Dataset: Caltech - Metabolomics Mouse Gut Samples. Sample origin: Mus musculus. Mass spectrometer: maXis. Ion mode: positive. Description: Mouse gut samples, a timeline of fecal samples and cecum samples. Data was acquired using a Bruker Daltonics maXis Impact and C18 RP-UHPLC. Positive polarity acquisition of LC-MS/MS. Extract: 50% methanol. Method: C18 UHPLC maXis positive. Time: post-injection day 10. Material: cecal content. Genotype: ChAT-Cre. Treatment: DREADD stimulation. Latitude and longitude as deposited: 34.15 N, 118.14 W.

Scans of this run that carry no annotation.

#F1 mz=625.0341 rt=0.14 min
#         MZ        height
1         393.970   3
2         455.987   2
3         475.995   3
4         477.990   4
5         540.007   11
6         558.017   4
7         622.029   100
8         623.032   19

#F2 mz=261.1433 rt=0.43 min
#         MZ        height
1         84.045    5
2         86.096    5
3         87.031    15
4         98.094    13
5         114.055   4
6         122.091   4
7         128.105   14
8         131.057   21
9         140.104   5
10        144.064   8
11        182.118   18
12        200.127   100
13        201.132   5
14        218.139   7
15        228.119   14
16        246.135   8

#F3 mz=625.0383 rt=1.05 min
#         MZ        height
1         393.972   2
2         455.990   2
3         475.995   2
4         477.991   4
5         540.006   11
6         558.017   3
7         622.029   100
8         623.031   19

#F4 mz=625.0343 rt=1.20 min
#         MZ        height
1         393.972   2
2         455.988   2
3         475.994   3
4         477.989   4
5         540.005   11
6         558.016   4
7         622.029   100
8         623.032   19

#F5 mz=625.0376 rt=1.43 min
#         MZ        height
1         393.970   3
2         413.978   2
3         455.987   2
4         475.993   3
5         477.989   5
6         540.006   12
7         541.008   2
8         558.017   4
9         622.029   100
10        623.032   19

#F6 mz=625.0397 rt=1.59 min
#         MZ        height
1         393.971   3
2         455.987   3
3         475.994   3
4         477.990   5
5         540.007   11
6         558.017   4
7         622.029   100
8         623.031   19

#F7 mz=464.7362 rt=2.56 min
#         MZ        height
1         84.079    10
2         86.095    17
3         110.071   8
4         110.094   8
5         120.077   7
6         128.104   7
7         130.084   6
8         136.077   7
9         191.117   17
10        201.121   19
11        231.099   8
12        244.166   18
13        252.170   9
14        290.186   6
15        296.160   22
16        318.217   32
17        319.220   9
18        320.196   11
19        320.231   9
20        336.222   13
21        362.208   100
22        363.208   15
23        379.275   10
24        380.213   12
25        381.254   6
26        423.258   29
27        424.262   12
28        425.238   34

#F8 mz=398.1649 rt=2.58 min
#         MZ        height
1         70.066    8
2         72.078    6
3         86.095    7
4         115.958   8
5         130.095   6
6         209.092   14
7         224.035   6
8         225.048   19
9         242.074   11
10        268.090   19
11        269.095   6
12        309.114   16
13        311.132   100
14        312.132   11
15        313.130   6
16        353.145   12
17        398.166   64

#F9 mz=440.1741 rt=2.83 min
#         MZ        height
1         70.066    5
2         120.079   6
3         136.074   3
4         164.107   3
5         192.066   3
6         225.047   8
7         230.137   4
8         242.073   6
9         268.089   28
10        269.095   7
11        294.110   7
12        311.088   3
13        311.132   100
14        312.136   21
15        313.124   7
16        405.191   4
17        440.176   44

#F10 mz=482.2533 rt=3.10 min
#         MZ        height
1         120.082   90
2         128.066   58
3         130.085   53
4         136.072   100
5         175.117   78
6         213.085   51
7         221.095   45
8         229.119   87

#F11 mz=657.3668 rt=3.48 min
#         MZ        height
1         86.095    7
2         87.057    3
3         129.098   3
4         136.078   4
5         159.093   3
6         159.116   3
7         189.087   4
8         201.125   4
9         279.138   4
10        327.157   3
11        657.367   100

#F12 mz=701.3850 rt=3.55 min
#         MZ        height
1         86.095    17
2         110.069   21
3         120.082   17
4         159.085   22
5         415.240   17
6         644.005   100

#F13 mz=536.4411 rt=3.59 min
#         MZ        height
1         72.081    12
2         120.081   19
3         129.102   5
4         215.139   6
5         258.146   6
6         263.141   6
7         430.336   7
8         448.343   59
9         449.339   20
10        450.353   7
11        465.376   7
12        519.417   45
13        520.421   10
14        536.443   100

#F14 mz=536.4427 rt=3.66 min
#         MZ        height
1         107.047   4
2         129.101   6
3         159.092   5
4         215.136   4
5         412.322   6
6         430.342   5
7         448.346   49
8         449.347   11
9         465.363   10
10        466.372   4
11        519.414   43
12        520.418   15
13        522.221   4
14        536.445   100

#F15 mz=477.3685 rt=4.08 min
#         MZ        height
1         72.080    6
2         89.105    7
3         126.094   5
4         227.145   5
5         318.234   6
6         335.236   9
7         353.252   6
8         406.307   12
9         423.340   6
10        424.317   7
11        441.349   20
12        442.333   27
13        443.339   7
14        459.358   66
15        460.359   34
16        461.354   7
17        477.369   100

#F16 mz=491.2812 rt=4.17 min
#         MZ        height
1         86.095    4
2         229.146   4
3         233.164   22
4         234.167   4
5         261.158   6
6         491.283   100

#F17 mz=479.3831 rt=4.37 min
#         MZ        height
1         72.079    4
2         128.108   4
3         147.117   4
4         154.124   5
5         197.129   3
6         209.134   7
7         213.162   3
8         227.142   5
9         293.229   3
10        317.266   3
11        319.239   7
12        337.253   13
13        338.257   5
14        407.353   3
15        408.326   25
16        409.331   7
17        425.353   64
18        426.355   30
19        443.363   47
20        444.366   21
21        445.364   4
22        461.371   27
23        462.373   14
24        479.385   100

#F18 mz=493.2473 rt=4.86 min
#         MZ        height
1         159.115   4
2         399.218   5
3         411.221   27
4         412.218   5
5         429.231   34
6         430.231   10
7         431.278   17
8         432.280   4
9         447.242   96
10        448.246   25
11        449.256   6
12        465.252   100
13        466.257   37
14        467.262   7
15        483.258   10
16        484.272   4

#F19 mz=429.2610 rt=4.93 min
#         MZ        height
1         107.083   1
2         135.115   1
3         159.120   1
4         353.242   1
5         354.259   1
6         355.259   1
7         409.215   1
8         415.216   1
9         427.242   1
10        429.261   100

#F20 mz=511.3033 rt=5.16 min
#         MZ        height
1         161.131   6
2         185.132   5
3         437.305   9
4         509.291   12
5         511.303   100

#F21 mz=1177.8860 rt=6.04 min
#         MZ        height
1         339.272   6
2         357.279   100
3         358.283   12
4         359.284   4
5         375.289   12
6         376.296   8
7         785.583   6
8         786.607   5

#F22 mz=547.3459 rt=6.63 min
#         MZ        height
1         489.338   12
2         490.345   3
3         501.296   1
4         547.346   100

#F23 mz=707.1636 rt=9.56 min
#         MZ        height
1         225.064   3
2         268.997   3
3         355.068   4
4         357.065   4
5         358.069   3
6         707.170   100

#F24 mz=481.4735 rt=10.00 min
#         MZ        height
1         184.891   6
2         225.230   12
3         226.217   100
4         227.220   11
5         243.246   11
6         254.245   5
7         281.291   5
8         282.280   60
9         283.280   11

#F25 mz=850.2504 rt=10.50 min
#         MZ        height
1         73.045    12
2         149.043   14
3         167.054   9
4         190.901   6
5         223.063   19
6         224.065   7
7         225.046   7
8         266.998   8
9         281.053   12
10        285.011   25
11        297.083   8
12        299.062   37
13        300.066   10
14        341.018   22
15        355.071   100
16        356.070   42
17        357.071   21
18        359.028   42
19        360.032   15
20        371.101   36
21        372.099   14
22        373.098   9
23        415.037   6
24        429.088   36
25        430.088   8
26        431.089   7
27        445.119   15
28        446.122   5

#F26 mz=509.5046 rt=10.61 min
#         MZ        height
1         226.216   19
2         253.263   17
3         254.248   100
4         255.251   23
5         256.258   4
6         271.275   18
7         272.276   5
8         281.293   21
9         282.279   95
10        283.283   18
11        299.304   7
12        300.309   4
13        310.313   9
14        311.317   4
15        318.789   3
16        363.790   3
17        509.508   4

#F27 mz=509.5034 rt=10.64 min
#         MZ        height
1         225.232   4
2         226.215   26
3         227.223   4
4         243.243   6
5         253.263   10
6         254.248   85
7         255.249   18
8         271.276   12
9         281.298   9
10        282.279   100
11        283.281   21
12        284.287   2
13        299.306   17
14        309.327   3
15        310.312   14
16        311.314   3
17        327.339   2
18        453.790   2

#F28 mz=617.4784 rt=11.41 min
#         MZ        height
1         125.992   3
2         243.947   2
3         289.946   3
4         333.951   3
5         351.967   4
6         393.969   5
7         413.967   3
8         415.984   3
9         416.959   3
10        455.989   6
11        475.995   8
12        477.988   5
13        540.007   21
14        558.011   6
15        559.517   100
16        560.521   34
17        561.523   7
18        615.584   5

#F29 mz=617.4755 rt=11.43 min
#         MZ        height
1         393.969   3
2         413.980   5
3         455.989   4
4         476.000   3
5         477.992   10
6         540.009   20
7         558.018   7
8         559.517   100
9         560.523   34
10        561.525   8
11        615.578   6

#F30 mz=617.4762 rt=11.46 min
#         MZ        height
1         331.955   15
2         393.973   17
3         455.982   14
4         475.994   11
5         477.989   17
6         540.009   100
7         558.023   37
8         559.524   75
9         560.520   49
10        615.584   22

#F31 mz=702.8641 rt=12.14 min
#         MZ        height
1         90.976    7
2         158.964   21
3         226.951   100
4         227.955   5
5         294.940   5
6         362.928   13
7         430.913   6
